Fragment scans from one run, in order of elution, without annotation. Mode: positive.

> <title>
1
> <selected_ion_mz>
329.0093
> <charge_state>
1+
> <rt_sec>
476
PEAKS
175.0179 : 14
176.9852 : 4
250.9670 : 58
252.0804 : 3
252.9842 : 100
253.8841 : 4
268.2954 : 14
269.2274 : 4
311.2174 : 10
END

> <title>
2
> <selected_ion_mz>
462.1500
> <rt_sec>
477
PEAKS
276.1990 : 4
313.2204 : 5
354.0861 : 4
383.2689 : 4
399.3292 : 9
402.3120 : 7
417.2772 : 5
419.4135 : 21
426.3609 : 8
432.8330 : 8
444.1906 : 33
445.2064 : 100
453.0328 : 10
453.8854 : 9
END

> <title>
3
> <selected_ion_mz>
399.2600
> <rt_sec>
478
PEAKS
98.9852 : 4
101.0971 : 12
125.0004 : 4
143.0118 : 14
199.0748 : 100
213.0565 : 88
243.1019 : 5
299.1646 : 40
END

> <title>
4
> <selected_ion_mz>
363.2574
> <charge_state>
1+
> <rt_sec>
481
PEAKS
123.1250 : 6
149.0491 : 30
193.1255 : 8
241.1005 : 13
247.1210 : 100
265.1534 : 31
266.2632 : 13
280.3154 : 8
291.2439 : 11
307.1765 : 7
319.3115 : 6
331.2771 : 10
345.1158 : 58
345.8693 : 13
END

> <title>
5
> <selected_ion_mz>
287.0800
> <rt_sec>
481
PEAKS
125.0011 : 5
160.9779 : 5
177.0693 : 100
222.9711 : 3
224.9678 : 8
287.0837 : 82
END

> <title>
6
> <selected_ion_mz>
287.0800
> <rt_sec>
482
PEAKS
177.0508 : 100
187.1559 : 10
189.0829 : 7
217.2783 : 7
222.8884 : 4
225.0134 : 10
227.2015 : 10
231.2043 : 6
241.2157 : 8
243.2202 : 6
245.1457 : 8
268.2982 : 6
269.2144 : 55
270.2704 : 6
END

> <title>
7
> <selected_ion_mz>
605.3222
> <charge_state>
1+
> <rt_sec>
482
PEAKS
159.0817 : 14
193.0430 : 8
213.1652 : 18
215.1456 : 28
223.0550 : 18
231.1746 : 6
243.1752 : 14
271.2083 : 87
279.1170 : 100
297.1291 : 13
335.1799 : 78
343.0885 : 6
361.0987 : 12
605.3199 : 64
END

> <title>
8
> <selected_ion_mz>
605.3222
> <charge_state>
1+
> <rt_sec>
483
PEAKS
215.2400 : 13
223.0318 : 12
241.1013 : 10
243.2320 : 9
271.1171 : 36
279.1787 : 41
297.1962 : 16
335.1217 : 100
353.2582 : 7
493.2868 : 30
549.3512 : 68
570.5312 : 7
587.2757 : 7
588.3669 : 7
END

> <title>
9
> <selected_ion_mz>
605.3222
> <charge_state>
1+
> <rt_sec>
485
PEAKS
158.9202 : 4
215.1992 : 7
223.1509 : 6
241.1393 : 11
271.2540 : 36
279.1134 : 43
297.2059 : 16
335.1782 : 100
343.2078 : 5
493.3129 : 23
549.3784 : 64
577.1569 : 4
587.3543 : 11
588.4511 : 5
END

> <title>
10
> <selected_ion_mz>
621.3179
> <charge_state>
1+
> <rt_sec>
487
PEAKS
159.0809 : 3
213.1665 : 2
215.1456 : 8
223.0540 : 13
243.1777 : 3
271.2085 : 23
279.1175 : 17
335.1809 : 14
377.0955 : 3
433.1587 : 22
453.1277 : 12
509.1909 : 26
565.2568 : 3
621.3163 : 100
END

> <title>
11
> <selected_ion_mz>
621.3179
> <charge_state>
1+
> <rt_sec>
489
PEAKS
215.1661 : 3
241.2501 : 6
271.2906 : 12
279.1958 : 5
335.0837 : 18
433.2263 : 10
434.2149 : 4
509.2055 : 41
565.2817 : 100
566.0110 : 5
603.0793 : 4
604.0410 : 3
609.8643 : 5
END

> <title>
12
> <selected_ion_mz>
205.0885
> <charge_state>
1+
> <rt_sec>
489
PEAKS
91.0073 : 41
121.1025 : 78
135.1185 : 88
138.9948 : 78
149.1337 : 62
187.1137 : 100
END

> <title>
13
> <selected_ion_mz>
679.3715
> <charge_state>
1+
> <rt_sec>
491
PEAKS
292.2583 : 17
413.0777 : 14
535.4377 : 12
617.8097 : 11
619.1559 : 11
622.3806 : 12
634.5140 : 12
644.2250 : 14
648.0012 : 12
660.3713 : 11
661.5388 : 35
662.5638 : 100
670.1172 : 21
671.0959 : 29
END

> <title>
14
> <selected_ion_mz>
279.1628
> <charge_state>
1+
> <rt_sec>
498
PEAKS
149.0441 : 50
165.1979 : 4
167.0780 : 12
179.1906 : 4
193.1455 : 5
205.0294 : 100
206.1781 : 5
209.2245 : 5
223.2609 : 7
243.1819 : 18
244.2226 : 20
261.2278 : 75
262.2275 : 58
270.1665 : 6
END

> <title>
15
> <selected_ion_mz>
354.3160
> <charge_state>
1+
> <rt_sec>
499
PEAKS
103.0314 : 100
175.0493 : 41
266.9706 : 46
287.2607 : 3
296.0355 : 4
299.1676 : 3
309.1870 : 6
312.2470 : 3
319.3925 : 5
326.1393 : 7
336.1277 : 17
337.3015 : 39
339.0262 : 4
END

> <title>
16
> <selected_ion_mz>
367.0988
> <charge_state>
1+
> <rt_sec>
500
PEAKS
175.1591 : 3
308.9445 : 100
309.7028 : 5
323.0503 : 3
338.8522 : 4
340.1039 : 35
349.2949 : 16
350.2271 : 5
367.1024 : 4
END

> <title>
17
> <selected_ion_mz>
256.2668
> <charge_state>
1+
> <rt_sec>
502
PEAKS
114.0998 : 4
137.1560 : 4
164.1564 : 7
171.1310 : 5
172.0840 : 7
173.1483 : 13
177.0055 : 14
178.1765 : 9
196.1874 : 21
202.2109 : 8
206.2632 : 8
214.2281 : 5
220.2306 : 18
238.2988 : 100
END

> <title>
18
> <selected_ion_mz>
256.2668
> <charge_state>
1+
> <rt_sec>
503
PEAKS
127.0180 : 8
144.1877 : 14
171.1123 : 8
180.0993 : 5
184.1937 : 13
192.2274 : 7
197.0595 : 8
203.1413 : 7
212.0507 : 9
224.2534 : 28
228.1922 : 10
238.2809 : 100
240.2553 : 9
241.2816 : 7
END

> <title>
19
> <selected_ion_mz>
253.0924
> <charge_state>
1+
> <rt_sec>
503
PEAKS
98.9853 : 100
108.9276 : 40
132.9639 : 35
168.9856 : 38
193.1611 : 14
197.1192 : 23
199.9403 : 14
211.1132 : 19
211.1503 : 24
229.9271 : 22
235.1112 : 29
235.1509 : 15
235.2058 : 19
236.0848 : 13
END

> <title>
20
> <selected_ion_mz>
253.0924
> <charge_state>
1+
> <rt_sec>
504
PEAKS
147.0779 : 7
151.1191 : 8
161.0350 : 7
170.9939 : 7
174.9807 : 32
177.0061 : 48
193.0643 : 15
197.2441 : 15
207.1307 : 11
211.0891 : 43
217.1555 : 20
221.1891 : 16
225.1339 : 8
235.2059 : 100
END

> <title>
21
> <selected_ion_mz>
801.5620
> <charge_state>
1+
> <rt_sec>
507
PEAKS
203.0187 : 9
219.1185 : 100
406.1184 : 5
631.2024 : 5
706.1807 : 6
716.2911 : 10
741.7334 : 10
743.2725 : 6
756.2562 : 5
779.9285 : 10
782.9622 : 7
784.2424 : 47
785.2078 : 7
788.3717 : 5
END

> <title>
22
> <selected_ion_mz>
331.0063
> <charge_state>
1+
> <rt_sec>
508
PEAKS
98.9853 : 100
100.9898 : 3
108.0455 : 53
174.9938 : 7
175.0171 : 3
176.9908 : 16
238.0526 : 5
END

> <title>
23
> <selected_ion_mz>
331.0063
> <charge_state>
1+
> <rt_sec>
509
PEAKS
108.0868 : 6
175.0712 : 5
176.9030 : 10
252.9525 : 100
254.9490 : 43
275.0039 : 4
313.2498 : 16
321.7032 : 4
END

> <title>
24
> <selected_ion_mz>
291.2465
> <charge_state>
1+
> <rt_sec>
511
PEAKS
115.1490 : 5
133.0627 : 11
149.1416 : 5
151.0799 : 47
175.1046 : 5
179.0631 : 14
189.1131 : 6
195.1845 : 8
231.1024 : 12
245.2955 : 14
248.1883 : 5
255.1034 : 20
273.1681 : 100
274.0080 : 16
END

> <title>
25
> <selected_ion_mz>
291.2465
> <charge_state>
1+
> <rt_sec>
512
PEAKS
117.1497 : 7
133.0934 : 6
151.0705 : 47
177.0994 : 7
179.1119 : 25
231.2323 : 7
233.1911 : 8
235.2372 : 6
246.0515 : 7
249.2781 : 10
249.9896 : 7
263.1291 : 9
273.2203 : 100
274.2201 : 30
END

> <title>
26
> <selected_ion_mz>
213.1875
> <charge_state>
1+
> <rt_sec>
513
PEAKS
111.0495 : 3
115.1212 : 5
138.9691 : 7
149.1407 : 4
153.0708 : 4
157.1436 : 4
163.1279 : 5
167.1718 : 17
177.1488 : 19
181.1265 : 45
185.1418 : 6
195.1650 : 100
196.1458 : 11
END

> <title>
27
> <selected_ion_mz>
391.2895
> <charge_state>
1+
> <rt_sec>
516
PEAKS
113.0920 : 25
148.9233 : 80
166.9731 : 19
195.0801 : 3
261.1064 : 16
279.0488 : 100
373.2554 : 6
374.0384 : 8
END

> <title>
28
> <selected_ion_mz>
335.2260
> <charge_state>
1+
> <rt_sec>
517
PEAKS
149.0831 : 16
177.0276 : 16
179.2006 : 14
195.2315 : 76
205.0458 : 17
233.0870 : 13
249.0292 : 13
273.1971 : 20
275.1952 : 22
277.1430 : 37
289.2795 : 22
293.1062 : 26
317.2111 : 100
317.8213 : 15
END

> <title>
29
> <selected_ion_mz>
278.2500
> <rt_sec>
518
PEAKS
123.1574 : 4
128.1381 : 4
137.0865 : 4
163.1313 : 5
168.1189 : 4
177.1679 : 10
184.0869 : 6
194.0216 : 5
222.2718 : 5
243.1723 : 42
260.3010 : 14
261.1846 : 100
END

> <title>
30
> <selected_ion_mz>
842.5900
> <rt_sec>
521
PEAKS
549.5529 : 25
594.6929 : 15
668.0454 : 21
695.4497 : 17
756.9075 : 21
797.5350 : 21
798.9413 : 25
809.3409 : 28
812.0465 : 19
821.6765 : 58
824.2882 : 37
825.1575 : 100
826.2760 : 74
833.5504 : 20
END

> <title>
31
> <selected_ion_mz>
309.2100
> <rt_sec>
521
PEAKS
115.0401 : 30
165.0560 : 4
193.1240 : 7
197.0828 : 3
221.1194 : 65
249.1874 : 5
253.1460 : 100
263.2035 : 4
277.1824 : 14
291.1985 : 4
309.2086 : 73
END

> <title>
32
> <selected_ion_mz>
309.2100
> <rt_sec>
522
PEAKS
115.0219 : 11
161.1313 : 5
193.1887 : 7
221.0764 : 57
231.1463 : 5
253.1053 : 100
253.7973 : 5
259.1933 : 7
263.2353 : 15
277.2018 : 61
281.2108 : 5
291.1875 : 32
END

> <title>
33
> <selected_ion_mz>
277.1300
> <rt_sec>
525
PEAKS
108.8805 : 29
121.9664 : 24
133.1033 : 33
148.0543 : 28
149.0248 : 100
221.1199 : 74
235.1718 : 45
249.2293 : 26
259.1691 : 51
259.2069 : 71
END

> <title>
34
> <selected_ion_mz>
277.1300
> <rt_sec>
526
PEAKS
137.1239 : 8
145.0360 : 7
151.1017 : 8
189.2065 : 9
203.0968 : 64
217.1179 : 15
221.1652 : 72
231.1163 : 20
235.2246 : 11
241.1936 : 18
245.2408 : 16
249.1165 : 18
259.1830 : 100
260.2094 : 14
END

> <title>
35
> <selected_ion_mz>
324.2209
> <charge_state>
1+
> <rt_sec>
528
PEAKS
173.9055 : 6
246.1255 : 7
247.1520 : 6
260.1177 : 7
264.1486 : 6
266.2179 : 8
268.1636 : 16
279.1953 : 100
288.3492 : 12
289.2547 : 23
295.9115 : 29
296.6750 : 6
306.2129 : 72
307.2608 : 64
END

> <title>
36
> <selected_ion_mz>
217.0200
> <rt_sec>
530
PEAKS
105.0447 : 16
129.0820 : 28
147.0299 : 11
155.1096 : 80
157.0755 : 29
158.0032 : 52
160.8768 : 17
167.1765 : 12
173.0809 : 100
175.0485 : 17
175.9314 : 62
182.1241 : 18
185.1068 : 40
199.1317 : 69
END

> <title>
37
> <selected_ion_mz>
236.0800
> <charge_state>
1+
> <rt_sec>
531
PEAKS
102.0432 : 29
155.1714 : 38
158.0047 : 63
186.8629 : 27
193.0228 : 63
194.0263 : 100
218.1552 : 46
219.0502 : 61
END

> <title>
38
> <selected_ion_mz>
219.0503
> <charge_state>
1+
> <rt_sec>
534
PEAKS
109.1405 : 11
125.1686 : 7
135.0754 : 4
141.0235 : 100
145.1110 : 10
149.0872 : 10
159.0425 : 11
161.1102 : 4
163.1499 : 7
173.0869 : 6
177.1703 : 9
178.0078 : 11
191.1957 : 11
201.1331 : 56
END

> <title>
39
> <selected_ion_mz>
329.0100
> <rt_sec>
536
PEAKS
98.9853 : 100
174.9941 : 25
176.9910 : 14
252.9999 : 4
268.2664 : 10
END

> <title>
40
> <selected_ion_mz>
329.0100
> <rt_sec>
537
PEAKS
175.0224 : 10
177.0931 : 4
187.1253 : 4
250.9980 : 46
252.9882 : 100
269.1840 : 3
311.0541 : 6
END

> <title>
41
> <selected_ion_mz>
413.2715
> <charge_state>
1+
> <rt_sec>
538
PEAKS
111.1037 : 15
226.1297 : 11
279.1746 : 30
299.2901 : 11
301.2517 : 41
313.3434 : 19
328.2758 : 11
337.2370 : 15
353.2547 : 35
355.1373 : 21
378.2905 : 13
395.2352 : 100
396.2543 : 58
404.4337 : 24
END

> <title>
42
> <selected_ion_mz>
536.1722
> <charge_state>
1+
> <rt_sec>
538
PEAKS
149.0463 : 51
167.0570 : 26
221.0854 : 11
223.0667 : 9
225.0446 : 6
239.0979 : 7
281.0539 : 48
299.0648 : 100
341.0232 : 3
344.9795 : 34
359.0316 : 14
415.0411 : 20
END

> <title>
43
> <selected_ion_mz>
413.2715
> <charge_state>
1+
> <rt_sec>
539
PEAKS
171.1319 : 5
185.1342 : 5
273.2087 : 4
301.1412 : 100
313.2022 : 6
341.2170 : 4
367.3048 : 6
368.4313 : 4
395.2907 : 24
396.3401 : 12
397.8649 : 3
403.7760 : 4
404.4925 : 4
405.2671 : 3
END

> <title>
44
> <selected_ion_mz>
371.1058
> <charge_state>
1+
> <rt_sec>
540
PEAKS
116.9692 : 21
138.9938 : 7
195.0381 : 100
268.9529 : 8
285.0132 : 11
310.9995 : 6
329.0102 : 6
355.0734 : 6
361.9654 : 8
END

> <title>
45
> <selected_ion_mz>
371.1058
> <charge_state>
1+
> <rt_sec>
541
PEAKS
129.0446 : 10
147.1269 : 6
177.1750 : 3
195.0720 : 4
241.1322 : 11
259.1077 : 31
326.3189 : 3
329.0497 : 26
353.2027 : 17
355.0760 : 100
361.9308 : 3
END

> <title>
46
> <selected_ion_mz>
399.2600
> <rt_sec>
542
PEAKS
98.9852 : 5
101.0972 : 10
125.0011 : 4
143.0116 : 13
199.0749 : 100
213.0567 : 39
243.1023 : 3
296.2979 : 4
299.1647 : 39
END

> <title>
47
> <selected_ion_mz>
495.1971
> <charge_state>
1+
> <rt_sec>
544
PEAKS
127.0170 : 13
175.0161 : 5
179.0482 : 10
181.0278 : 36
195.0437 : 9
209.0593 : 9
227.0501 : 4
283.1120 : 20
313.1229 : 53
339.1837 : 3
369.1865 : 100
383.0701 : 4
439.1328 : 96
495.1951 : 75
END

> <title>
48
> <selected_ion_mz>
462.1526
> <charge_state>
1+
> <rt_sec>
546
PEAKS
377.0645 : 4
393.7088 : 6
399.2891 : 5
402.0688 : 4
419.8151 : 4
426.8180 : 4
430.3482 : 6
434.4436 : 4
444.3879 : 41
445.2286 : 100
END

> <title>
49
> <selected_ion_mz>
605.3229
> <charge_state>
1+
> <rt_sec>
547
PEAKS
121.1021 : 7
159.0824 : 19
166.9084 : 6
193.0430 : 11
213.1661 : 14
215.1452 : 33
223.0543 : 35
243.1777 : 12
271.2087 : 97
279.1173 : 100
297.1277 : 15
335.1808 : 38
394.8112 : 6
605.3177 : 17
END

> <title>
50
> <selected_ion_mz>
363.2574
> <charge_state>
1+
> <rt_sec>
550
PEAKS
99.1022 : 47
149.0440 : 18
177.0002 : 5
213.1241 : 7
241.2297 : 11
247.0052 : 100
251.2122 : 7
265.2436 : 17
266.3236 : 5
307.2693 : 11
317.2610 : 6
345.2585 : 48
346.2854 : 7
354.8449 : 9
END

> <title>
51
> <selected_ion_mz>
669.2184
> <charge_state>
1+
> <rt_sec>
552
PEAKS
237.2565 : 24
311.3022 : 17
440.2458 : 32
542.5054 : 34
583.9363 : 25
613.2718 : 40
624.7371 : 50
626.4946 : 18
634.5331 : 31
650.3428 : 73
651.2958 : 100
652.3556 : 61
658.9195 : 18
659.9792 : 26
END

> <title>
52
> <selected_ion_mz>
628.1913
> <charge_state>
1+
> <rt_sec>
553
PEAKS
423.0047 : 13
499.0368 : 4
555.1006 : 53
611.1631 : 100
END

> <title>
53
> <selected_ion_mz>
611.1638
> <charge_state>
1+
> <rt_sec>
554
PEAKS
147.1185 : 8
163.0172 : 3
189.1657 : 3
239.0493 : 4
295.1127 : 4
392.9940 : 4
423.0049 : 69
499.0369 : 6
525.0899 : 3
555.1007 : 62
611.1635 : 100
END

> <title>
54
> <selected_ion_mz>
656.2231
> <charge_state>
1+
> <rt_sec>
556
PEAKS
467.4062 : 9
468.2500 : 5
482.3790 : 6
495.5290 : 6
558.3794 : 11
599.4259 : 10
600.5057 : 8
611.2558 : 100
612.3117 : 7
621.5764 : 11
637.6782 : 9
638.3419 : 20
639.4310 : 25
645.5101 : 5
END

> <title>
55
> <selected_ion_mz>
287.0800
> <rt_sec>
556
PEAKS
97.0060 : 5
98.9852 : 5
125.0010 : 6
160.9780 : 7
162.9750 : 4
177.0693 : 100
224.9677 : 5
244.2663 : 4
269.1924 : 4
287.0839 : 33
END

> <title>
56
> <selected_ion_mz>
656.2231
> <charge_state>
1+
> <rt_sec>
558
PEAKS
509.6202 : 4
555.1295 : 4
557.5352 : 4
593.6541 : 4
599.5287 : 5
611.1985 : 100
611.9167 : 12
624.8960 : 4
628.9683 : 5
635.7869 : 5
638.1622 : 15
638.8057 : 8
640.5051 : 4
647.7599 : 10
END

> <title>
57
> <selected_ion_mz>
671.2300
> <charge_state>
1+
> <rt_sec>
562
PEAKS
423.0042 : 14
555.1001 : 55
611.1631 : 100
612.1745 : 4
END

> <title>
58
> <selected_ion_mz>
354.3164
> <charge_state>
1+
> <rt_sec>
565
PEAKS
103.0773 : 100
175.0919 : 53
199.1746 : 4
266.9998 : 37
285.1461 : 3
292.7668 : 4
309.2561 : 11
310.8809 : 4
319.3764 : 8
325.0776 : 7
326.1221 : 6
336.2440 : 22
337.3322 : 48
END

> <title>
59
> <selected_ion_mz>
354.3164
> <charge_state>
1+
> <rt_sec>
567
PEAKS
103.1367 : 100
175.1484 : 42
183.0498 : 4
199.1836 : 5
255.2783 : 4
267.1057 : 33
309.2432 : 14
322.1872 : 4
325.1514 : 4
328.9652 : 5
336.2259 : 26
337.3745 : 50
338.9899 : 4
346.2652 : 7
END

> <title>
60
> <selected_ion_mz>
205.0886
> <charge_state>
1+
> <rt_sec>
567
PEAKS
107.0869 : 38
108.9793 : 34
121.1025 : 100
135.1184 : 80
138.9939 : 63
149.1341 : 70
177.0276 : 33
177.2079 : 30
182.0627 : 35
187.0749 : 34
187.1133 : 79
188.1008 : 29
197.9145 : 29
END

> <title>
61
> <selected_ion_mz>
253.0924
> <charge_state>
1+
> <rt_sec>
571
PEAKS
95.0867 : 15
98.9852 : 100
108.9280 : 21
109.1017 : 18
132.9643 : 31
140.9515 : 12
149.1330 : 16
155.1073 : 14
168.9861 : 58
197.1194 : 15
211.1500 : 16
235.1135 : 13
235.1673 : 17
235.2078 : 16
END

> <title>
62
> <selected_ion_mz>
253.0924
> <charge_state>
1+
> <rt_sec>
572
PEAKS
99.0264 : 7
109.1031 : 8
169.0636 : 8
175.0860 : 56
177.0429 : 19
179.2067 : 11
193.0896 : 38
195.1412 : 14
197.2241 : 16
210.9555 : 43
218.2289 : 10
221.2258 : 14
225.1544 : 18
235.2582 : 100
END

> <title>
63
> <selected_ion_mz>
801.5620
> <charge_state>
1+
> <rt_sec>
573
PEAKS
177.0584 : 7
203.0762 : 13
219.1691 : 100
552.4698 : 8
559.8783 : 17
589.1188 : 19
671.5411 : 8
685.0900 : 13
728.0372 : 22
757.8391 : 13
771.7581 : 14
783.1113 : 39
783.8973 : 29
784.6581 : 42
END

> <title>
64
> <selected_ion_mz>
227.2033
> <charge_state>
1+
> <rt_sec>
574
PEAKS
125.1395 : 3
159.2091 : 4
163.1516 : 10
169.1981 : 8
171.1535 : 3
173.1846 : 5
177.1958 : 10
181.1895 : 11
185.1748 : 8
191.1931 : 35
195.1778 : 51
199.1942 : 7
209.1576 : 100
210.1732 : 6
END

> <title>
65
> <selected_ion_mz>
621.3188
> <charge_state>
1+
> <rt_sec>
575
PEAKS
147.1178 : 28
175.0179 : 7
213.1674 : 8
215.1450 : 24
223.0539 : 42
245.0008 : 13
271.2087 : 42
279.1170 : 44
335.1753 : 11
377.0936 : 21
433.1581 : 80
453.1277 : 22
509.1904 : 25
621.3149 : 100
END

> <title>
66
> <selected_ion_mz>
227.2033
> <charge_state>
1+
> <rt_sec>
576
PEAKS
125.1292 : 4
127.1211 : 4
129.0608 : 4
130.9868 : 5
135.1271 : 4
149.1949 : 7
153.1835 : 7
167.1258 : 5
168.0917 : 4
177.1938 : 13
181.1955 : 14
195.2167 : 29
197.1678 : 8
209.2640 : 100
END

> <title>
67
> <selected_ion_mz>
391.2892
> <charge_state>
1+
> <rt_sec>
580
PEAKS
113.0543 : 24
149.0099 : 100
167.0076 : 26
261.0567 : 18
279.1399 : 96
373.3614 : 6
374.3396 : 3
END

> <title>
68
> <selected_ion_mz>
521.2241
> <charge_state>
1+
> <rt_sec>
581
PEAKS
269.1990 : 16
293.2697 : 17
380.2370 : 15
436.1489 : 17
449.4022 : 23
458.3683 : 20
461.1589 : 22
463.2655 : 32
465.1035 : 17
478.3422 : 15
503.3860 : 100
504.2728 : 95
505.3118 : 21
512.3097 : 64
END

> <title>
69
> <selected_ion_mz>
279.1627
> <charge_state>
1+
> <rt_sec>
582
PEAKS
149.0735 : 28
151.1402 : 6
155.1193 : 6
167.1077 : 21
181.1942 : 7
205.0992 : 100
209.1669 : 6
219.1570 : 8
223.0780 : 8
243.1568 : 15
244.1957 : 25
251.1703 : 6
261.2186 : 64
262.3051 : 48
END

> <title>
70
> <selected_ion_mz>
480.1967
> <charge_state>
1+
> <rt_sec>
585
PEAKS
238.2650 : 4
348.3776 : 4
350.3325 : 6
373.0614 : 7
388.1461 : 6
393.3943 : 5
417.0404 : 4
417.9516 : 3
434.2658 : 5
435.4458 : 8
436.2320 : 9
451.2901 : 9
462.4673 : 26
463.2820 : 100
END

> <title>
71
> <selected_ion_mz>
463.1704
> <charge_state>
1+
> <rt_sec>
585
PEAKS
128.0577 : 5
130.1260 : 5
235.8783 : 5
250.2284 : 5
275.0100 : 42
276.0133 : 11
301.2835 : 5
351.0455 : 8
352.0454 : 19
370.7709 : 5
374.3798 : 5
380.2606 : 5
407.1045 : 23
408.1095 : 100
END

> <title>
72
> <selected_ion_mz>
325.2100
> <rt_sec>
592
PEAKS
209.1194 : 21
237.1145 : 100
269.1410 : 38
293.1775 : 11
END

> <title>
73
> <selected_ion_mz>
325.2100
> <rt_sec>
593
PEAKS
237.1121 : 14
269.1192 : 69
293.1703 : 100
END

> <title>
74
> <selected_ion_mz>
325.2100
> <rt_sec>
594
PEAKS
237.0671 : 12
269.1080 : 72
293.1362 : 100
END

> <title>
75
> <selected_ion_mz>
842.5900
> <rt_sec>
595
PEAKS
432.0884 : 18
618.8538 : 17
662.9349 : 40
697.2197 : 23
726.8444 : 26
780.1127 : 20
783.8723 : 33
799.0543 : 17
807.4183 : 26
811.5551 : 41
822.8196 : 36
824.4799 : 100
825.6910 : 44
833.1377 : 35
END

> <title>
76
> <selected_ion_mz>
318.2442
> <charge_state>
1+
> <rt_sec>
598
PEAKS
105.1250 : 5
157.1474 : 7
199.1970 : 12
208.9349 : 9
221.9666 : 11
227.1282 : 6
230.2225 : 6
259.9432 : 10
272.2583 : 9
273.2311 : 36
297.8904 : 12
300.2504 : 100
301.1456 : 58
302.7503 : 12
END

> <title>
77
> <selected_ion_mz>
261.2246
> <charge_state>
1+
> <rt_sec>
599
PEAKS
121.0606 : 5
135.0482 : 10
145.0475 : 3
147.1845 : 5
149.0852 : 14
153.1552 : 4
159.1661 : 5
161.1021 : 6
163.1819 : 13
173.0784 : 7
177.1721 : 9
187.1360 : 7
233.2698 : 5
243.1748 : 100
END

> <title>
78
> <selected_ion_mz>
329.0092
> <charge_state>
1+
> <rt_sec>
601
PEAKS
98.9853 : 100
174.9939 : 15
176.9910 : 7
187.1135 : 6
268.2663 : 11
END

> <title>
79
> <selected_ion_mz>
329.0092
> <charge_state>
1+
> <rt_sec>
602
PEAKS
174.9963 : 11
177.0257 : 6
187.0781 : 6
250.9480 : 52
252.9554 : 100
269.2666 : 4
311.1667 : 8
END

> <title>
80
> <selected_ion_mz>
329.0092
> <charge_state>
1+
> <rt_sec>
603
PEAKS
174.9727 : 10
177.0726 : 5
187.1151 : 9
251.0275 : 50
252.9712 : 100
269.2619 : 6
311.0343 : 8
END

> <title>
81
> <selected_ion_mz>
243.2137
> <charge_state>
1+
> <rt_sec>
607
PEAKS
131.0778 : 54
133.1436 : 9
135.1276 : 24
145.0587 : 57
147.0926 : 14
149.1791 : 20
159.1647 : 60
161.2045 : 37
173.0765 : 100
175.1826 : 14
187.1818 : 91
201.2069 : 58
215.1015 : 47
225.1986 : 25
END

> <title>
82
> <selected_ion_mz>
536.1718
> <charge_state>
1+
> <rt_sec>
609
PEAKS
149.0463 : 45
167.0570 : 20
221.0865 : 8
223.0658 : 10
225.0475 : 4
239.0972 : 6
281.0540 : 44
299.0647 : 100
341.0214 : 5
344.9800 : 17
355.0737 : 3
359.0316 : 17
415.0405 : 49
END

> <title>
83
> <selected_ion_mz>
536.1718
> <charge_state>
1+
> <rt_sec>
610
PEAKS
281.0041 : 26
503.0759 : 41
517.6052 : 4
518.4908 : 12
519.1516 : 100
520.1575 : 4
END

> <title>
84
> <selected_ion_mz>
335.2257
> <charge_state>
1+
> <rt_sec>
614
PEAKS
113.1288 : 32
149.0073 : 51
195.1262 : 9
205.0888 : 100
223.1183 : 61
233.1353 : 14
271.2919 : 9
277.1749 : 8
289.2259 : 11
291.0454 : 12
307.0332 : 7
317.1471 : 94
318.1734 : 12
325.9237 : 11
END

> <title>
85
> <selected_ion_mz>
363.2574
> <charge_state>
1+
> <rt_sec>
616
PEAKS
99.1086 : 39
149.0136 : 61
177.0598 : 11
195.1683 : 24
247.0777 : 100
265.2079 : 33
265.8377 : 7
275.3025 : 8
303.2230 : 15
327.3208 : 14
335.1600 : 9
345.1816 : 68
346.2178 : 20
353.7580 : 10
END

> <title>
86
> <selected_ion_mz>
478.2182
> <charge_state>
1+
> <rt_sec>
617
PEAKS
199.0180 : 8
278.3150 : 7
339.4212 : 7
381.1781 : 8
390.3549 : 9
422.1992 : 8
433.3238 : 16
434.0972 : 8
434.8506 : 14
442.1064 : 17
450.1779 : 14
461.0890 : 100
470.5415 : 29
478.2217 : 20
END

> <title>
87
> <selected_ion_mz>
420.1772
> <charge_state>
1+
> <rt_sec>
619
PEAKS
288.1016 : 10
313.0030 : 21
317.1877 : 7
335.1193 : 6
343.1591 : 22
357.1919 : 5
364.3997 : 4
375.3098 : 10
389.4324 : 4
402.3635 : 60
403.1521 : 100
409.1029 : 6
411.0396 : 23
411.8509 : 5
END

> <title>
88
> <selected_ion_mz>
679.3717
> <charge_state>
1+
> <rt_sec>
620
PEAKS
244.2117 : 3
506.1828 : 4
515.0414 : 3
536.6594 : 3
574.2634 : 3
618.7534 : 4
635.1907 : 8
637.6803 : 4
661.6863 : 25
662.5412 : 100
663.5821 : 5
670.9678 : 7
END

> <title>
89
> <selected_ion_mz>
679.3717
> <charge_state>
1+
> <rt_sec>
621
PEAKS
336.3581 : 5
536.4295 : 6
574.5056 : 4
643.6005 : 5
661.3566 : 22
662.4800 : 100
END

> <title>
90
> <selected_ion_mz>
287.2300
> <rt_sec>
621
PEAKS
97.0059 : 3
98.9853 : 4
125.0012 : 6
160.9780 : 6
177.0694 : 100
222.9711 : 4
224.9680 : 6
269.1924 : 4
END

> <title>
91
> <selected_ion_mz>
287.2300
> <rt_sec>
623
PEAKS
99.1162 : 3
165.1716 : 6
177.0888 : 57
178.0925 : 7
205.2593 : 5
223.1686 : 5
227.2188 : 11
231.1318 : 3
241.1579 : 6
242.2046 : 6
245.2366 : 27
257.2110 : 5
269.1140 : 100
270.0872 : 8
END

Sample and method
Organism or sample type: Mus musculus
Mass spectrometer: LTQ Orbitrap Velos
Preparation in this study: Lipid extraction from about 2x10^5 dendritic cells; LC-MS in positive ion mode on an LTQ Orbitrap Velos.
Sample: treatment: West Nile virus wild type (WNV-NY); time: 8 h; material: dendritic cells; method: lipidomics, positive mode, LTQ Orbitrap Velos
Study: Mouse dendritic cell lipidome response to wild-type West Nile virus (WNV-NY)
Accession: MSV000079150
